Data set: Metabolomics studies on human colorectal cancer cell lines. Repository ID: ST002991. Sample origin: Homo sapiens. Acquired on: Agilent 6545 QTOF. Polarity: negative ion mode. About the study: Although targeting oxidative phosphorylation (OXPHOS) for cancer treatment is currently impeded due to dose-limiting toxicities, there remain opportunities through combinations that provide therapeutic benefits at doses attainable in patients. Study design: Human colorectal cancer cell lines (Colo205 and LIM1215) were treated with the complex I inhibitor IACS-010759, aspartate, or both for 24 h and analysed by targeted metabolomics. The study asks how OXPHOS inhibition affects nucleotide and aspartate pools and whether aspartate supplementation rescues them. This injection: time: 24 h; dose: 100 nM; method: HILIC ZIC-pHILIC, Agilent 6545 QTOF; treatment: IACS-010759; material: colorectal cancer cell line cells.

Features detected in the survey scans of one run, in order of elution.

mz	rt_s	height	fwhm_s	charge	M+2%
471.117	1818	3.3e3	7	-	-
259.922	1818	3.2e3	14	-	-
318.888	1818	3.2e3	6	-	-
648.820	1818	3.2e3	14	-	-
621.827	1818	3.1e3	6	-	-
276.045	1818	3.1e3	12	-	-
343.059	1818	3.0e3	7	-	-
707.597	1818	3.0e3	12	-	-
373.104	1818	3.0e3	14	-	-
207.012	1818	2.8e3	6	-	-
224.020	1818	2.7e3	60	-	-
260.920	1818	2.7e3	9	-	-
395.868	1818	2.6e3	5	-	-
178.911	1818	2.6e3	5	-	-
381.068	1818	2.4e3	5	-	-
136.937	1818	2.3e3	5	-	-
516.570	1818	2.3e3	16	-	-
210.901	1818	2.2e3	3	-	-
589.852	1818	2.1e3	11	-	-
604.845	1818	2.1e3	14	-	-
86.000	1819	1.0e4	87	-	-
95.981	1819	8.6e3	9	-	-
164.051	1819	7.5e3	17	-	-
96.979	1819	6.6e3	10	-	-
544.847	1819	6.5e3	9	1	37
233.020	1819	6.4e3	43	-	-
347.104	1819	6.0e3	15	-	-
146.040	1819	5.9e3	128	-	-
283.283	1819	5.6e3	52	-	-
379.908	1819	5.3e3	13	-	-
634.076	1819	4.8e3	90	-	-
853.167	1819	4.6e3	14	1	-
251.050	1819	4.6e3	9	-	-
608.106	1819	4.5e3	9	2	-
484.902	1819	4.5e3	6	1	-
95.993	1819	4.3e3	10	-	-
154.962	1819	3.6e3	8	-	-
561.865	1819	3.5e3	9	-	-
1007.002	1819	3.3e3	88	-	-
77.970	1819	3.3e3	11	-	-
451.102	1819	3.2e3	16	-	-
587.856	1819	3.1e3	22	-	-
335.038	1819	3.1e3	15	-	-
329.114	1819	3.0e3	106	-	-
578.818	1819	2.6e3	4	-	-
692.827	1819	2.6e3	19	-	-
500.863	1819	2.5e3	6	-	-
510.902	1819	2.4e3	5	-	-
209.009	1819	2.2e3	6	-	-
647.821	1819	2.2e3	11	-	-
499.843	1819	2.2e3	3	-	-
808.143	1819	2.2e3	5	2	-
563.862	1819	2.2e3	4	-	-
254.042	1819	2.2e3	7	-	-
190.031	1820	8.4e3	126	-	-
1047.906	1820	8.3e3	20	1	-
128.022	1820	6.0e3	38	-	-
86.011	1820	6.0e3	82	-	-
135.970	1820	5.9e3	12	-	-
373.083	1820	5.7e3	87	-	-
500.838	1820	4.7e3	7	1	-
835.155	1820	4.3e3	91	-	-
391.094	1820	3.9e3	32	-	-
616.062	1820	3.8e3	10	-	-
617.164	1820	3.6e3	16	-	-
376.031	1820	3.3e3	30	-	-
665.833	1820	3.1e3	12	-	-
78.967	1820	3.1e3	11	-	-
517.068	1820	2.8e3	34	-	-
257.942	1820	2.8e3	7	-	-
355.080	1820	2.6e3	6	-	-
725.609	1820	2.6e3	7	-	-
335.060	1820	2.4e3	5	-	-
328.946	1820	2.1e3	9	-	-
483.883	1820	5.3e3	12	-	-
708.096	1820	5.1e3	37	1	-
648.025	1820	3.6e3	93	-	-
342.047	1820	3.1e3	37	-	-
599.098	1820	2.9e3	28	2	-
437.113	1820	2.4e3	9	-	-
250.997	1820	2.3e3	6	-	-
247.453	1821	5.7e3	7	-	-
344.062	1821	4.3e3	16	-	-
98.956	1821	2.6e3	25	-	-
616.091	1821	2.4e3	10	-	-
635.075	1821	2.3e3	16	-	-
241.000	1822	3.0e3	5	-	-
284.267	1822	2.9e3	74	-	-
235.007	1823	3.8e3	106	-	-
265.148	1823	2.9e3	25	-	-
256.239	1823	2.1e3	5	-	-
494.994	1824	5.9e3	6	-	-
433.067	1824	4.1e3	34	-	-
242.981	1824	2.8e3	75	-	-
599.097	1824	2.3e3	7	-	-
433.092	1824	2.1e3	33	-	-
247.457	1826	5.4e3	9	-	-
283.283	1826	4.8e3	38	-	-
605.110	1826	3.3e3	70	-	-
255.252	1826	5.9e3	78	-	-
344.062	1828	2.5e3	12	-	-
405.905	1828	2.4e3	17	-	-
433.071	1829	3.6e3	8	-	-
254.016	1829	2.5e3	7	-	-
560.901	1830	4.5e3	5	-	-
209.009	1830	2.2e3	5	-	-
981.013	1830	3.9e3	53	-	-
347.125	1831	2.2e3	12	-	-
416.112	1832	3.6e3	20	-	-
469.945	1832	3.5e3	75	-	-
794.951	1833	5.0e3	82	-	-
326.052	1833	2.7e3	33	-	-
418.099	1834	5.9e3	5	-	-
424.912	1834	2.2e3	32	-	-
498.981	1835	2.8e3	12	-	-
581.960	1835	2.8e3	70	-	-
394.999	1835	3.7e3	17	-	-
250.974	1836	2.8e3	6	-	-
635.078	1838	2.1e3	29	-	-
239.158	1839	2.3e3	11	-	-
494.995	1839	4.1e3	9	-	-
938.005	1839	3.5e3	131	-	-
433.093	1840	2.5e3	21	-	-
250.974	1841	2.8e3	5	-	-
807.991	1842	3.4e3	120	-	-
346.937	1842	2.9e3	27	-	-
560.900	1843	4.0e3	8	-	-
233.039	1843	2.4e3	24	-	-
344.063	1843	2.2e3	3	-	-
562.901	1843	2.3e3	9	-	-
166.070	1845	2.1e3	48	-	-
330.096	1845	2.1e3	5	-	-
294.985	1847	3.4e3	5	-	-
616.092	1847	2.4e3	9	-	-
372.099	1847	2.2e3	31	-	-
163.988	1849	6.1e3	36	-	-
444.997	1850	3.4e3	9	-	-
342.047	1850	2.2e3	10	-	-
293.197	1850	2.1e3	14	-	-
616.067	1851	4.3e3	21	-	-
262.989	1851	2.8e3	78	-	-
603.962	1851	7.0e3	49	-	-
135.985	1851	2.6e3	28	-	-
800.138	1851	2.4e3	47	-	-
344.063	1851	2.1e3	12	-	-
828.991	1853	3.5e3	133	-	-
250.978	1853	2.7e3	16	-	-
357.932	1853	2.3e3	34	-	-
165.000	1853	5.3e3	20	-	-
373.105	1853	2.8e3	29	-	-
799.135	1855	3.9e3	48	-	-
250.975	1855	3.2e3	8	-	-
498.980	1855	3.0e3	10	-	-
138.020	1856	2.8e3	40	-	-
599.602	1856	2.4e3	22	-	-
433.069	1856	4.7e3	32	-	-
844.947	1856	2.8e3	73	-	-
239.158	1856	2.1e3	18	-	-
239.161	1857	2.2e3	5	-	-
191.016	1857	2.2e3	13	-	-
416.113	1858	4.6e3	11	-	-
141.924	1859	2.5e3	44	-	-
87.018	1859	2.1e3	26	-	-
87.007	1860	3.9e3	31	-	-
599.099	1860	3.1e3	29	-	-
544.993	1860	3.1e3	9	-	-
294.983	1860	3.8e3	29	-	-
164.003	1860	3.1e3	36	-	-
693.973	1860	2.3e3	45	-	-
109.934	1860	2.3e3	8	-	-
644.960	1861	4.3e3	130	-	-
345.001	1861	3.1e3	14	-	-
249.992	1899	5.2e3	9	-	-
94.993	1917	2.9e3	9	-	-
94.981	1918	4.1e3	15	-	-
337.905	1919	2.6e3	13	-	-
252.015	1919	9.4e3	13	1	-
190.015	1919	7.3e3	6	-	-
119.050	1919	6.9e3	7	-	-
1169.972	1919	5.2e3	4	1	-
146.024	1919	4.4e3	5	-	-
418.075	1919	3.5e3	5	-	-
86.000	1919	3.2e3	19	-	-
799.132	1919	2.7e3	9	1	-
434.097	1919	2.6e3	7	-	-
817.144	1919	2.6e3	7	1	-
126.904	1919	2.4e3	3	-	-
146.040	1919	2.4e3	5	-	-
827.985	1919	2.2e3	7	-	-
616.064	1919	2.1e3	12	-	-
560.874	1919	2.1e3	12	-	-
